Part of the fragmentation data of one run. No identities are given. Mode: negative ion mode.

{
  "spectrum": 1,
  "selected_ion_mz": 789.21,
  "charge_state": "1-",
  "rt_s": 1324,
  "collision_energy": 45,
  "ms2": [[101.45,10],[145.70,12],[151.12,10],[166.61,12],[193.62,10],[206.20,12],[274.34,10],[554.90,10],[628.26,12],[789.21,100]]
}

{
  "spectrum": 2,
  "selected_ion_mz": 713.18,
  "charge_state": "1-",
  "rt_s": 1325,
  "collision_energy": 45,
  "ms2": [[103.15,20],[103.16,19],[116.98,20],[117.07,19],[132.14,24],[144.91,24],[172.82,22],[191.69,23],[209.24,24],[271.97,21],[293.87,24],[301.93,22],[326.29,22],[343.20,20],[345.46,24],[383.44,22],[444.22,22],[492.77,22],[632.98,23],[634.63,23],[651.83,23],[669.19,64],[713.18,100]]
}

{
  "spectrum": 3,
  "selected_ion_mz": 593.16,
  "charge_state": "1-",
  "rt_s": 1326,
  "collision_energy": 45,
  "ms2": [[102.22,42],[108.36,36],[109.62,32],[119.66,31],[125.40,42],[147.92,33],[173.51,40],[181.79,40],[276.13,35],[296.12,37],[302.36,36],[312.60,36],[367.91,40],[586.76,37],[593.16,100]]
}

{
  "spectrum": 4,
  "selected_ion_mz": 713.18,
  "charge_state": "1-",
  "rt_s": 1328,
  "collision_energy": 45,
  "ms2": [[115.85,16],[116.88,16],[119.46,17],[120.96,16],[121.68,15],[123.92,16],[124.88,16],[128.47,20],[140.98,14],[151.88,21],[152.28,15],[154.38,17],[156.25,14],[181.65,16],[226.41,16],[235.89,16],[266.26,19],[299.03,17],[403.73,18],[412.61,16],[450.24,16],[522.55,16],[643.80,17],[669.19,31],[713.18,100]]
}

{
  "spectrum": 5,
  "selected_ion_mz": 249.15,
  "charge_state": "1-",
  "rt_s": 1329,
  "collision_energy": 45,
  "ms2": [[135.46,90],[138.56,74],[157.48,89],[165.99,86],[185.28,77],[210.61,75],[217.64,90],[218.11,95],[222.46,100],[231.86,86],[235.97,73],[237.37,81]]
}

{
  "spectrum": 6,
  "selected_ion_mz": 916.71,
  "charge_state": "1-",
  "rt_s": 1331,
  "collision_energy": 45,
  "ms2": [[102.53,84],[108.95,73],[113.18,74],[114.56,76],[117.12,73],[144.49,79],[168.85,79],[183.79,86],[206.55,82],[231.42,81],[233.36,80],[236.29,79],[251.25,89],[283.74,82],[331.16,79],[336.37,83],[670.31,84],[757.15,72],[759.85,85],[873.89,100]]
}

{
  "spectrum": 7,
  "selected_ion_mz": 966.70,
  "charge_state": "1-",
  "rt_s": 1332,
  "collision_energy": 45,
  "ms2": [[110.04,80],[114.60,88],[164.83,76],[172.05,94],[255.14,83],[261.40,91],[287.41,89],[301.78,84],[334.79,100],[375.60,81],[622.14,82]]
}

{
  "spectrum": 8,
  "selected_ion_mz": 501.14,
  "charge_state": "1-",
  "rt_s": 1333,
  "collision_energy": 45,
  "ms2": [[110.88,30],[112.14,36],[122.32,33],[124.32,31],[124.64,32],[127.81,33],[130.67,34],[133.38,38],[174.59,33],[182.27,32],[183.47,36],[193.60,30],[219.89,33],[241.08,33],[288.71,30],[293.36,34],[327.88,32],[329.75,30],[367.58,31],[368.24,29],[384.13,29],[400.52,30],[407.69,29],[501.13,100]]
}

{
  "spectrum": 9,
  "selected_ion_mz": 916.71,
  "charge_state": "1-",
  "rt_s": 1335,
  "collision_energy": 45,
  "ms2": [[101.55,59],[103.70,63],[105.67,62],[107.27,53],[120.24,54],[173.76,51],[187.71,61],[202.04,51],[214.49,61],[224.23,60],[261.88,47],[320.22,62],[341.79,54],[362.50,62],[431.49,56],[500.17,56],[535.73,55],[870.71,100]]
}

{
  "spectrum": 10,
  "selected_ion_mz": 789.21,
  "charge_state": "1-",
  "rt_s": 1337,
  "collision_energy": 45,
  "ms2": [[100.30,12],[103.68,14],[107.35,13],[119.91,12],[135.81,12],[141.20,11],[153.88,12],[158.62,16],[203.58,12],[205.72,12],[210.73,13],[222.21,13],[224.70,11],[266.36,13],[267.99,12],[327.28,12],[327.37,13],[630.74,14],[688.21,13],[738.42,14],[759.25,15],[789.21,100]]
}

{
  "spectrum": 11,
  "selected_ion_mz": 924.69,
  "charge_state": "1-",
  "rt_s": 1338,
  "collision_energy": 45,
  "ms2": [[121.02,55],[147.83,49],[150.02,69],[164.89,68],[183.05,50],[211.80,54],[214.25,61],[236.18,52],[279.23,100],[317.64,71],[476.60,53],[609.33,61],[696.04,64]]
}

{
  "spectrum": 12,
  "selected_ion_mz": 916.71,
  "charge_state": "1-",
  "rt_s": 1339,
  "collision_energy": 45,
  "ms2": [[102.77,81],[107.62,88],[115.53,82],[121.66,81],[159.99,76],[166.74,81],[239.73,96],[250.41,82],[256.85,100],[276.32,86],[309.28,87],[511.34,77],[630.07,86]]
}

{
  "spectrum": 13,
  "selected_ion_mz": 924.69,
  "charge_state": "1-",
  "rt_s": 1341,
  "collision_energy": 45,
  "ms2": [[118.56,43],[135.80,40],[144.75,47],[145.19,43],[177.72,44],[178.38,37],[188.94,52],[191.08,42],[196.16,57],[210.11,42],[257.14,44],[271.22,45],[279.23,70],[293.25,49],[301.17,45],[519.55,43],[528.58,44],[717.92,43],[792.53,49],[878.68,100]]
}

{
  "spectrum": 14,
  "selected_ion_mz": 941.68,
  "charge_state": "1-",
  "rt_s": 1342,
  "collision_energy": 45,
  "ms2": [[104.60,87],[109.74,89],[113.57,74],[118.95,90],[135.84,86],[137.74,82],[213.34,82],[256.27,84],[298.13,86],[394.82,84],[519.48,82],[620.16,96],[834.19,89],[912.89,100]]
}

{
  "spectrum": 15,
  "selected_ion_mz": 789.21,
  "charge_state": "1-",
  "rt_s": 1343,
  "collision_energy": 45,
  "ms2": [[102.97,14],[105.25,14],[105.25,15],[108.24,13],[114.92,14],[117.70,13],[119.21,15],[158.66,16],[185.20,12],[207.68,14],[215.11,15],[237.01,16],[310.24,13],[357.00,13],[538.51,14],[557.48,13],[579.97,16],[789.21,100]]
}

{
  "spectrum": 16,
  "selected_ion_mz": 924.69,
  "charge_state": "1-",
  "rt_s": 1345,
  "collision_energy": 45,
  "ms2": [[103.86,33],[111.33,40],[113.48,33],[114.49,42],[115.09,34],[116.35,40],[117.70,40],[125.80,34],[131.23,44],[135.16,50],[146.79,42],[179.01,34],[183.68,32],[190.52,32],[196.34,42],[202.67,36],[220.40,37],[233.21,42],[255.76,34],[299.18,37],[467.82,38],[574.95,32],[679.44,39],[878.68,100]]
}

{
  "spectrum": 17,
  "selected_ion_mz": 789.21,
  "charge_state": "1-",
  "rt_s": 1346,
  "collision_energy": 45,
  "ms2": [[104.42,13],[113.79,10],[116.45,10],[137.64,11],[148.09,12],[148.39,10],[179.81,12],[197.13,12],[199.65,12],[212.90,13],[239.52,14],[267.39,12],[342.17,13],[422.24,13],[444.04,13],[532.73,11],[555.97,12],[558.31,14],[710.25,11],[713.80,11],[789.21,100]]
}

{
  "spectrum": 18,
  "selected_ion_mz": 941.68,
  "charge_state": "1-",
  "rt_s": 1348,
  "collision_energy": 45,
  "ms2": [[101.75,76],[107.49,88],[122.46,97],[122.64,94],[124.20,80],[130.74,85],[142.70,80],[146.55,77],[178.34,99],[197.04,86],[217.92,100],[322.15,96],[328.62,88],[333.26,79],[479.76,96],[597.80,85]]
}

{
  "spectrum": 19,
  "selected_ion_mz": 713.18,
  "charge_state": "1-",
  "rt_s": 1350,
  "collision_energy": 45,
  "ms2": [[100.96,18],[130.28,24],[134.75,24],[137.93,18],[156.15,19],[164.11,20],[174.30,23],[175.94,25],[182.03,20],[182.79,22],[188.12,22],[215.44,20],[248.96,21],[271.36,18],[322.70,17],[390.51,20],[430.71,19],[450.76,23],[489.93,27],[551.86,20],[669.18,39],[670.18,30],[713.18,100]]
}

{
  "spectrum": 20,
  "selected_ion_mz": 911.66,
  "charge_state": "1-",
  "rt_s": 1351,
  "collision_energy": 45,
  "ms2": [[109.88,100],[131.34,91],[153.74,81],[154.59,78],[154.65,94],[183.42,81],[255.57,86],[375.92,93],[402.29,88],[459.76,98],[702.27,79]]
}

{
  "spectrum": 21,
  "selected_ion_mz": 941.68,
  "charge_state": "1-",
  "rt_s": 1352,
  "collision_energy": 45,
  "ms2": [[109.44,71],[109.99,89],[170.06,85],[174.72,80],[176.99,82],[195.53,86],[221.92,84],[242.70,97],[253.64,82],[266.51,100],[296.42,88],[414.68,86],[438.07,92],[447.77,100],[450.08,88],[745.72,98]]
}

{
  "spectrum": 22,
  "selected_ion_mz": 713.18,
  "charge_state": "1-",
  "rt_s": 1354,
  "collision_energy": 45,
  "ms2": [[124.88,16],[127.28,15],[127.49,18],[157.10,19],[162.38,17],[162.75,15],[223.41,17],[231.95,18],[315.22,15],[317.49,15],[329.99,14],[346.53,18],[356.21,21],[402.12,19],[484.95,15],[581.48,16],[669.19,38],[713.18,100]]
}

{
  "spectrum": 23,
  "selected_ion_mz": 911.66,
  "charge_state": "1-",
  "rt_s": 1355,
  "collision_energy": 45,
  "ms2": [[103.27,68],[109.65,86],[113.45,78],[116.39,91],[123.28,80],[133.28,71],[136.93,75],[194.64,80],[196.52,76],[211.18,88],[218.92,84],[225.26,75],[227.03,81],[355.54,90],[363.30,81],[369.48,85],[412.17,75],[441.65,89],[548.96,100],[594.50,75],[657.67,90],[696.95,93],[804.88,82]]
}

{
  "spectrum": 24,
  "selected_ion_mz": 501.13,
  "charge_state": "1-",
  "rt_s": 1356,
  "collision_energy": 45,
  "ms2": [[100.38,49],[111.84,44],[116.31,51],[131.95,54],[147.77,48],[161.72,58],[166.04,61],[181.27,63],[188.85,47],[205.85,52],[214.46,61],[242.25,64],[265.51,54],[332.32,58],[367.13,56],[371.90,52],[379.74,51],[501.13,100]]
}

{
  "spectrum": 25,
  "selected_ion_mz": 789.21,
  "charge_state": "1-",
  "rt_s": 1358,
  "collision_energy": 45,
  "ms2": [[103.49,9],[149.53,11],[170.83,10],[180.10,10],[181.02,13],[212.34,9],[224.71,10],[228.39,12],[279.43,10],[305.10,11],[447.45,10],[481.71,10],[789.21,100]]
}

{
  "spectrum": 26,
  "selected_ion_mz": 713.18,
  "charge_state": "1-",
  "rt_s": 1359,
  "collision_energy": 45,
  "ms2": [[124.03,16],[130.58,19],[132.09,16],[141.94,19],[144.02,21],[147.12,16],[147.99,16],[164.72,18],[196.97,17],[199.02,16],[207.75,19],[261.31,17],[266.09,14],[295.24,16],[669.20,20],[713.17,100]]
}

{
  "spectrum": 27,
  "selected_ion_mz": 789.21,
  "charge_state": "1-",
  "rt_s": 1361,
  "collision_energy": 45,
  "ms2": [[109.45,11],[114.71,11],[132.32,10],[139.05,12],[149.12,10],[175.24,14],[188.47,12],[191.08,14],[193.65,11],[210.50,11],[223.07,11],[237.90,11],[238.24,11],[283.09,12],[458.55,11],[460.87,11],[508.89,12],[573.16,15],[781.06,11],[789.21,100]]
}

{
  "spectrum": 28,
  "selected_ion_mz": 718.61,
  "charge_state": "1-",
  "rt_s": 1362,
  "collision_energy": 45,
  "ms2": [[103.81,76],[114.22,71],[115.48,93],[120.49,79],[145.77,81],[198.73,94],[206.23,89],[207.13,83],[336.76,100],[368.36,81],[368.52,83],[377.76,94],[486.50,77],[612.70,91]]
}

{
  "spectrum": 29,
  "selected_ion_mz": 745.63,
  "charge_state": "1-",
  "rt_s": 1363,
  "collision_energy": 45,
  "ms2": [[101.28,97],[107.16,86],[114.86,76],[138.05,94],[140.85,88],[141.92,73],[153.51,77],[162.99,93],[171.57,77],[174.94,78],[175.79,83],[178.24,81],[178.56,77],[201.02,77],[215.23,77],[216.30,80],[233.63,86],[262.71,78],[266.69,80],[333.25,100],[350.25,83],[387.45,74],[440.10,95],[696.52,79]]
}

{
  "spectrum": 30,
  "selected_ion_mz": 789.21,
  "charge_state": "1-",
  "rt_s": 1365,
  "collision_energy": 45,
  "ms2": [[102.37,12],[107.12,12],[117.62,14],[119.53,13],[124.92,14],[168.39,17],[182.92,14],[192.25,18],[264.75,17],[278.11,16],[281.68,15],[346.27,16],[383.28,15],[389.63,15],[410.69,13],[435.82,14],[439.13,13],[442.01,15],[446.81,14],[463.04,15],[574.93,15],[775.63,15],[789.21,100]]
}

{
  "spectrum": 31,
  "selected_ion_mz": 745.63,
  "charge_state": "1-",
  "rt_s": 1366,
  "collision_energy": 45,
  "ms2": [[100.45,74],[113.04,84],[126.83,84],[160.12,79],[167.53,90],[184.77,71],[202.29,78],[221.78,88],[277.51,85],[347.54,74],[357.57,76],[359.02,77],[470.90,84],[483.39,76],[516.66,79],[601.67,100],[660.46,77]]
}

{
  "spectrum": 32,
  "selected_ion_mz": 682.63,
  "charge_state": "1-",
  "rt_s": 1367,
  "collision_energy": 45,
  "ms2": [[122.58,21],[127.29,27],[157.84,22],[158.65,25],[163.00,27],[194.60,20],[236.71,24],[268.80,21],[296.28,22],[399.09,21],[456.75,22],[507.23,21],[656.96,26],[682.63,100]]
}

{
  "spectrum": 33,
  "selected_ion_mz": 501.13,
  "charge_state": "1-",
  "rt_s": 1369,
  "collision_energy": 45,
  "ms2": [[101.89,25],[103.29,22],[120.39,22],[132.07,21],[132.54,30],[173.47,24],[184.49,22],[186.13,21],[224.40,22],[360.72,22],[446.53,22],[501.13,100]]
}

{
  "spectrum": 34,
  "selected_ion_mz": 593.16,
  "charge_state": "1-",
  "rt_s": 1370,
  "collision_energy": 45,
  "ms2": [[105.53,28],[146.79,36],[148.20,25],[179.63,31],[187.28,31],[197.15,28],[219.58,33],[235.63,26],[252.39,28],[253.54,27],[259.32,26],[267.50,24],[286.17,29],[317.52,30],[438.67,25],[593.16,100]]
}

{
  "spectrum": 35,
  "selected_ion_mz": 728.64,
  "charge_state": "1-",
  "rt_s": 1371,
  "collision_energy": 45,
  "ms2": [[101.02,79],[103.82,89],[106.89,77],[111.01,71],[131.06,84],[141.48,81],[144.80,86],[158.60,76],[167.29,74],[175.27,82],[280.11,79],[284.90,94],[323.66,100],[358.39,80],[380.79,99],[386.59,100],[408.80,98],[561.88,81],[678.94,81]]
}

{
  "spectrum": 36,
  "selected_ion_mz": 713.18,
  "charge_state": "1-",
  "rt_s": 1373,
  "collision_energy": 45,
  "ms2": [[112.03,33],[118.30,30],[128.20,30],[139.94,29],[145.06,29],[164.43,33],[202.38,34],[254.35,30],[522.64,32],[643.86,40],[670.19,37],[713.18,100]]
}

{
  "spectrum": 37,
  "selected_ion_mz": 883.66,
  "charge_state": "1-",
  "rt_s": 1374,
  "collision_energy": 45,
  "ms2": [[112.57,79],[116.42,81],[124.39,79],[126.04,81],[145.06,91],[154.07,77],[158.81,73],[174.57,76],[214.47,93],[240.22,100],[254.09,83],[256.68,72],[264.92,89],[324.64,75],[344.55,82],[375.22,86],[438.29,86],[458.95,81],[465.63,76],[681.00,75],[739.65,75],[765.25,85],[883.67,96]]
}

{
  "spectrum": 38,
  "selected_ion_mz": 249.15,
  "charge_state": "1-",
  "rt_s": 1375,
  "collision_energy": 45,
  "ms2": [[105.48,95],[110.77,95],[112.98,76],[122.85,100],[134.05,92],[172.76,99],[192.32,98]]
}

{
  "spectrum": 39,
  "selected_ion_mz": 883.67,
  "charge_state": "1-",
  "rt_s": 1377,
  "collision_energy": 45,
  "ms2": [[106.41,54],[108.64,53],[138.71,54],[141.48,52],[220.54,60],[293.56,56],[296.23,55],[306.26,50],[386.82,47],[436.01,57],[473.19,49],[494.37,50],[780.86,62],[881.25,100]]
}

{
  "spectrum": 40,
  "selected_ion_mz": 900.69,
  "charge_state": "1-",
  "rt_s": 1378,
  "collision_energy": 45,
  "ms2": [[103.42,36],[113.78,41],[205.77,42],[208.58,39],[229.21,48],[230.08,38],[265.10,43],[286.74,37],[368.25,42],[391.90,42],[795.71,43],[854.68,100]]
}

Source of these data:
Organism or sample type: Hevea guianensis
Instrument: Thermo LTQ XL
Run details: method: negative mode, reversed phase C18; material: latex; chromatography: Reversed phase; CERI L-column3 C18 Metal-Free column (100 x 2mm, 2µm)
Data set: Comprehensive lipidomic analysis of six Hevea species and varieties related to latex biosynthesis
